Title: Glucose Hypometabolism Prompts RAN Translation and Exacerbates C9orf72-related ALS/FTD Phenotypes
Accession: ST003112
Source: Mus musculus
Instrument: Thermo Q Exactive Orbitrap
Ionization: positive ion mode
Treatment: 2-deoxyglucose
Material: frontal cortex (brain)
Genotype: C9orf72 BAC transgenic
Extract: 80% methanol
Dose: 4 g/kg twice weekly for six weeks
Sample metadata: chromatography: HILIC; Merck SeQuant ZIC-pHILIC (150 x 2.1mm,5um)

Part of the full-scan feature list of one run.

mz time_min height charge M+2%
198.088 8.12 9.1e6 1 1
160.096 8.12 1.1e6 1 -
88.075 8.12 6.5e5 1 -
203.138 8.14 5.7e5 - -
157.097 8.14 5.6e5 1 -
116.070 8.16 5.6e7 1 -
117.074 8.16 3.3e6 1 -
284.098 8.16 2.8e6 1 -
70.065 8.16 5.4e5 - -
299.117 8.18 1.3e7 1 1
168.101 8.18 6.1e6 1 -
277.136 8.18 2.0e6 1 -
152.056 8.18 1.5e6 1 -
231.169 8.18 1.3e6 - -
306.080 8.18 1.2e6 1 -
315.091 8.18 1.0e6 1 8
104.102 8.18 7.9e5 - -
105.104 8.18 7.7e5 - -
148.113 8.20 8.4e5 - -
136.061 8.20 6.1e5 - -
105.104 8.22 5.5e5 - -
104.107 8.26 1.8e8 1 -
181.028 8.26 3.5e6 - -
219.097 8.28 4.9e5 1 -
105.104 8.30 6.8e5 - -
104.103 8.32 1.5e6 - -
229.154 8.34 8.2e5 1 -
181.028 8.36 3.6e6 1 -
162.112 8.40 8.5e6 - -
81.045 8.40 9.0e5 - -
247.078 8.44 2.9e6 1 1
371.150 8.46 1.3e6 1 -
170.092 8.46 1.1e6 - -
130.159 8.48 1.4e6 - -
81.045 8.48 1.1e6 - -
162.112 8.52 2.5e8 1 1
160.133 8.52 2.0e7 1 1
83.060 8.52 4.0e6 - -
163.109 8.52 8.2e5 - -
146.117 8.54 2.6e7 1 -
168.101 8.56 6.8e6 1 -
114.091 8.56 1.3e6 - -
104.107 8.60 3.0e8 1 -
265.211 8.60 1.5e6 - -
270.201 8.60 1.3e6 - -
207.206 8.60 6.4e5 - -
83.060 8.62 2.6e6 - -
105.110 8.64 1.8e7 1 -
104.111 8.64 7.4e5 - -
162.112 8.68 6.7e7 - -
189.086 8.68 5.6e5 1 -
165.050 8.68 4.8e5 - -
148.113 8.70 8.4e5 1 -
86.096 8.72 5.6e6 1 -
265.111 8.72 6.3e5 1 7
136.075 8.74 8.7e5 1 -
182.081 8.76 8.4e6 1 1
165.054 8.76 7.5e5 1 -
247.166 8.78 4.8e5 - -
86.096 8.80 5.4e6 1 -
81.045 8.80 1.1e6 - -
241.049 8.82 8.3e5 1 -
122.081 8.85 7.7e6 1 -
130.159 8.85 1.6e6 - -
134.117 8.85 4.9e5 - -
161.092 8.87 4.1e6 1 1
173.092 8.87 6.4e5 1 -
144.065 8.87 5.0e5 1 -
187.036 8.95 1.5e6 1 -
139.050 8.97 9.6e6 1 -
170.092 8.97 5.9e6 1 1
118.086 8.97 5.3e6 1 -
176.139 8.99 2.0e6 - -
175.107 9.01 2.3e6 1 1
244.128 9.04 5.2e5 1 -
157.060 9.06 2.0e6 1 -
106.086 9.10 3.8e6 - -
126.102 9.14 2.3e6 1 -
171.112 9.14 8.2e5 - -
203.102 9.14 4.9e5 - -
213.098 9.16 4.8e5 1 -
176.091 9.20 2.6e6 1 1
385.127 9.20 9.8e5 1 4
105.042 9.20 8.7e5 - -
106.086 9.23 8.5e6 1 -
104.070 9.23 1.8e6 1 1
144.982 9.23 1.2e6 1 43
252.143 9.23 6.6e5 1 -
247.139 9.29 6.6e5 1 -
127.050 9.29 4.9e5 1 -
114.091 9.35 1.2e6 - -
219.097 9.35 5.0e5 1 -
174.087 9.35 4.8e5 1 -
166.053 9.37 5.4e5 1 5
254.160 9.40 7.9e5 1 -
132.076 9.42 2.0e8 - -
83.060 9.42 3.3e6 - -
198.088 9.42 5.3e5 - -
336.086 9.44 5.1e5 - -
280.091 9.46 4.7e6 1 2
163.132 9.46 4.1e6 - -
537.193 9.46 1.7e6 1 -
296.065 9.46 7.1e5 - -
133.073 9.48 4.5e6 - -
123.055 9.48 1.1e6 - -
411.160 9.48 5.6e5 - -
515.211 9.50 2.4e6 1 4
258.098 9.50 8.4e5 - -
668.262 9.50 5.4e5 - -
114.066 9.52 2.0e6 - -
646.280 9.52 6.2e5 1 -
258.109 9.54 1.4e8 1 1
90.055 9.54 4.5e6 - -
542.229 9.54 6.9e5 1 -
389.178 9.56 1.7e7 1 3
132.086 9.56 1.1e6 - -
132.065 9.56 5.7e5 - -
520.247 9.58 1.6e6 1 -
651.316 9.58 1.1e6 1 -
132.066 9.60 1.5e6 - -
170.032 9.60 6.2e5 - -
154.058 9.62 3.8e6 1 -
547.265 9.62 5.9e5 1 -
115.050 9.62 4.9e5 - -
263.145 9.64 1.3e8 1 1
133.079 9.64 4.2e7 1 1
264.142 9.64 2.5e6 - -
285.127 9.64 1.5e6 1 -
132.076 9.66 1.0e9 1 -
133.073 9.66 1.1e7 1 -
525.283 9.66 8.2e6 1 3
656.352 9.66 1.1e6 1 -
416.196 9.66 1.1e6 - -
136.047 9.66 9.2e5 - -
394.214 9.66 8.4e5 1 -
787.422 9.66 6.8e5 1 -
90.055 9.68 6.3e6 - -
263.130 9.68 8.7e5 - -
263.134 9.68 6.4e5 - -
132.072 9.70 5.8e6 - -
114.066 9.76 1.5e7 1 -
132.084 9.76 1.5e6 - -
129.066 9.78 7.7e6 1 -
90.055 9.82 1.5e7 1 -
276.143 9.82 4.1e6 1 -
230.095 9.82 2.4e6 1 5
190.129 9.82 7.9e5 - -
132.063 9.82 6.1e5 - -
217.129 9.84 9.3e5 - -
361.164 9.84 8.3e5 1 -
131.081 9.84 7.5e5 - -
343.163 9.84 6.3e5 1 -
120.065 9.86 1.1e7 1 -
104.107 9.86 1.3e6 - -
102.055 9.88 6.0e5 - -
132.093 9.88 5.3e5 - -
247.166 9.90 4.9e5 - -
90.055 9.92 1.4e7 - -
262.127 9.92 8.8e5 - -
132.072 9.94 3.2e6 - -
146.092 9.98 9.3e6 1 2
189.123 10.00 7.6e5 - -
104.070 10.00 6.6e5 - -
254.160 10.02 7.2e5 - -
118.086 10.04 1.4e6 - -
144.982 10.04 1.2e6 1 47
247.057 10.06 1.6e6 1 3
110.027 10.06 5.4e5 - -
156.076 10.08 1.4e7 1 -
114.091 10.08 1.3e6 - -
123.055 10.08 1.2e6 - -
248.112 10.10 2.2e6 1 -
83.060 10.12 3.3e6 - -
169.058 10.12 1.3e6 - -
143.048 10.12 8.2e5 - -
95.060 10.12 5.3e5 - -
367.149 10.12 4.9e5 1 -
176.102 10.14 8.0e6 1 1
84.044 10.14 7.7e5 - -
101.071 10.14 6.4e5 - -
81.045 10.16 1.1e6 - -
147.069 10.18 1.4e6 - -
147.081 10.20 1.7e6 - -
167.048 10.22 2.2e7 - -
128.026 10.22 1.5e6 - -
293.144 10.22 9.7e5 1 -
108.011 10.22 7.0e5 - -
130.045 10.22 5.4e5 - -
171.076 10.24 1.0e7 1 -
126.016 10.24 1.6e6 - -
126.014 10.24 8.4e5 - -
147.076 10.26 3.8e8 1 1
104.070 10.26 2.4e8 1 -
130.049 10.26 1.0e8 1 1
101.071 10.26 1.7e6 - -
522.119 10.28 5.1e6 1 12
128.070 10.28 4.4e6 1 -
148.073 10.28 3.1e6 1 -
397.104 10.28 9.5e5 1 -
543.173 10.28 5.9e5 1 -
500.167 10.28 5.8e5 1 -
167.048 10.30 3.4e7 1 4
87.044 10.30 1.9e7 1 -
143.048 10.30 1.5e7 1 4
229.084 10.30 4.1e6 1 6
479.113 10.30 2.8e6 1 14
127.021 10.30 2.7e6 - -
272.090 10.30 2.5e6 1 -
104.067 10.30 2.0e6 - -
647.133 10.30 1.9e6 1 17
604.127 10.30 1.8e6 1 18
772.147 10.30 9.5e5 1 30
729.141 10.30 7.0e5 1 16
126.022 10.32 3.3e8 1 5
251.036 10.32 3.3e7 1 8
86.060 10.32 1.6e7 1 -
127.025 10.32 7.5e6 - -
376.050 10.32 6.6e6 1 12
626.078 10.32 2.0e6 1 22
104.074 10.32 2.0e6 - -
518.091 10.32 1.6e6 1 23
393.076 10.32 9.4e5 - -
105.067 10.32 9.3e5 - -
104.075 10.32 7.2e5 - -
897.161 10.32 4.9e5 1 38
501.064 10.34 3.4e6 1 18
84.044 10.34 2.0e6 - -
127.019 10.34 1.2e6 - -
108.011 10.34 9.6e5 - -
104.070 10.36 2.6e8 1 -
148.003 10.36 1.4e6 - -
126.018 10.41 9.4e5 - -
310.112 10.43 3.0e6 1 3
274.091 10.43 1.1e6 1 -
170.057 10.43 9.2e5 1 -
292.101 10.43 7.7e5 1 -
144.982 10.45 1.0e6 - -
574.093 10.49 1.7e6 1 5
130.159 10.51 1.6e6 - -
132.101 10.51 8.0e5 - -
133.060 10.53 6.0e6 1 1
146.980 10.53 5.1e5 - -
118.061 10.55 7.1e6 1 1
105.074 10.55 3.2e6 - -
664.114 10.57 4.5e6 1 5
76.039 10.57 2.0e6 1 -
315.157 10.57 5.0e5 1 -
227.113 10.59 4.6e7 1 1
87.044 10.59 3.8e6 - -
123.055 10.59 2.0e6 1 -
144.982 10.59 1.3e6 - -
210.087 10.59 1.2e6 1 -
131.053 10.59 7.6e5 - -
228.110 10.59 6.9e5 - -
233.112 10.61 1.1e6 1 -
216.062 10.65 2.4e7 1 1
198.052 10.65 9.0e5 1 -
431.117 10.65 7.0e5 1 -
238.044 10.67 1.1e6 1 -
106.050 10.70 9.9e6 - -
163.132 10.72 4.2e6 - -
371.314 10.72 5.0e5 - -
399.143 10.74 6.9e6 1 4
114.091 10.74 1.3e6 - -
241.129 10.75 9.3e7 1 1
156.076 10.75 4.2e7 1 -
106.050 10.75 1.6e7 1 1
261.143 10.75 9.2e6 1 1
223.118 10.75 3.0e6 1 -
110.071 10.75 2.1e6 1 -
242.126 10.75 1.2e6 - -
452.216 10.75 9.3e5 1 -
349.116 10.75 6.0e5 1 -
212.094 10.77 2.0e7 1 4
176.102 10.77 8.6e6 1 1
159.076 10.77 1.9e6 1 -
118.086 10.77 1.4e6 1 -
130.159 10.77 1.4e6 - -
224.102 10.77 9.8e5 1 -
426.046 10.79 2.8e6 1 3
637.133 10.81 8.3e5 1 11
559.156 10.83 3.8e6 1 4
81.045 10.83 9.1e5 - -
83.060 10.85 3.6e6 - -
591.101 10.85 8.9e5 1 -
262.050 10.89 1.3e7 1 3
124.999 10.89 5.5e5 - -
184.073 10.91 3.2e8 1 1
348.069 10.91 9.2e7 1 2
531.134 10.91 1.1e7 1 4
163.132 10.91 4.4e6 - -
367.138 10.91 3.8e6 1 3
695.131 10.91 2.4e6 1 6
136.061 10.91 2.1e6 1 -
185.070 10.91 1.1e6 - -
370.051 10.91 1.0e6 1 -
206.055 10.93 6.1e5 - -
184.066 10.95 2.1e6 - -
123.055 10.95 1.2e6 - -
251.069 10.97 6.8e5 - -
232.128 10.99 1.2e7 1 1
175.082 10.99 4.8e5 - -
491.155 11.03 1.3e6 1 -
655.152 11.03 8.2e5 1 -
83.060 11.07 3.3e6 1 -
308.090 11.09 1.7e8 1 4
179.048 11.09 1.4e6 1 7
615.173 11.11 2.8e6 1 9
233.058 11.11 6.8e5 1 -
144.982 11.11 6.4e5 - -
132.101 11.15 1.0e6 - -
519.177 11.15 6.9e5 1 8
156.076 11.17 5.1e6 - -
163.132 11.17 4.4e6 - -
84.044 11.21 4.2e6 - -
148.052 11.21 3.7e6 - -
136.061 11.21 1.2e6 - -
346.046 11.21 7.2e5 - -
163.132 11.23 4.3e6 - -
130.159 11.23 1.4e6 1 -
245.112 11.23 1.0e6 1 -
330.072 11.25 4.2e6 1 -
148.060 11.29 8.2e8 1 1
130.049 11.29 8.7e7 1 1
102.055 11.29 1.2e7 1 1
171.076 11.29 1.0e7 1 -
149.057 11.29 3.3e6 1 -
189.086 11.29 1.1e6 1 -
131.034 11.29 9.3e5 - -
84.044 11.31 7.1e6 1 -
137.070 11.31 1.7e6 1 -
295.113 11.31 5.6e5 - -
148.066 11.33 6.0e6 1 12
148.050 11.33 1.2e6 - -
172.060 11.33 6.0e5 - -
130.055 11.33 5.8e5 - -
163.132 11.35 4.4e6 - -
114.066 11.37 2.7e6 - -
123.055 11.37 1.4e6 - -
148.079 11.37 5.3e5 - -
134.044 11.39 1.8e6 - -
137.070 11.39 1.8e6 - -
304.113 11.39 5.0e5 - -
489.113 11.41 4.0e6 1 3
144.065 11.41 1.8e6 1 -
171.149 11.43 1.1e6 - -
88.039 11.43 6.2e5 - -
144.065 11.45 1.9e6 1 -
162.075 11.47 1.9e7 1 1
104.070 11.47 2.7e6 - -
116.070 11.47 5.9e5 - -
156.076 11.48 6.5e6 - -
144.102 11.48 1.1e6 - -
768.120 11.50 5.7e5 1 9
134.044 11.54 6.3e7 1 1
116.034 11.54 3.6e6 1 -
88.039 11.54 3.3e6 1 -
157.060 11.54 1.3e6 1 -
132.101 11.54 8.5e5 - -
83.060 11.56 3.2e6 - -
81.045 11.56 8.5e5 - -
148.055 11.56 5.6e5 - -
135.048 11.58 3.5e6 - -
175.071 11.58 1.9e6 1 -
233.149 11.60 4.4e7 1 1
276.118 11.60 2.6e7 1 1
212.094 11.60 1.4e7 1 5
144.101 11.60 3.0e6 1 -
231.097 11.60 2.2e6 1 -
408.089 11.62 7.2e5 1 -
249.062 11.66 5.5e5 1 -
275.051 11.68 2.5e6 1 -
205.081 11.68 2.2e6 1 -
219.133 11.68 7.5e5 1 -
310.112 11.68 4.9e5 1 -
260.196 11.70 7.7e6 1 1
190.070 11.72 3.7e6 1 -
256.092 11.72 3.1e6 1 -
212.052 11.72 1.4e6 1 -
114.066 11.74 1.8e6 - -
234.076 11.76 6.4e5 1 -
142.026 11.78 4.2e7 1 1
283.044 11.78 4.1e6 1 2
118.086 11.78 1.4e6 - -
143.029 11.78 9.9e5 - -
81.045 11.78 8.2e5 - -
424.063 11.78 7.2e5 1 -
220.003 11.78 6.7e5 - -
164.008 11.78 6.5e5 - -
271.103 11.80 6.5e5 1 -
277.138 11.82 1.4e6 1 -
220.081 11.82 1.0e6 1 -
173.020 11.84 2.0e6 - -
384.113 11.89 5.5e6 1 2
140.010 11.91 7.4e5 - -
231.026 11.91 5.4e5 - -
173.020 11.93 3.3e6 1 1
247.128 11.97 1.1e6 1 -
235.092 11.99 9.7e5 1 -
242.076 11.99 7.3e5 1 -
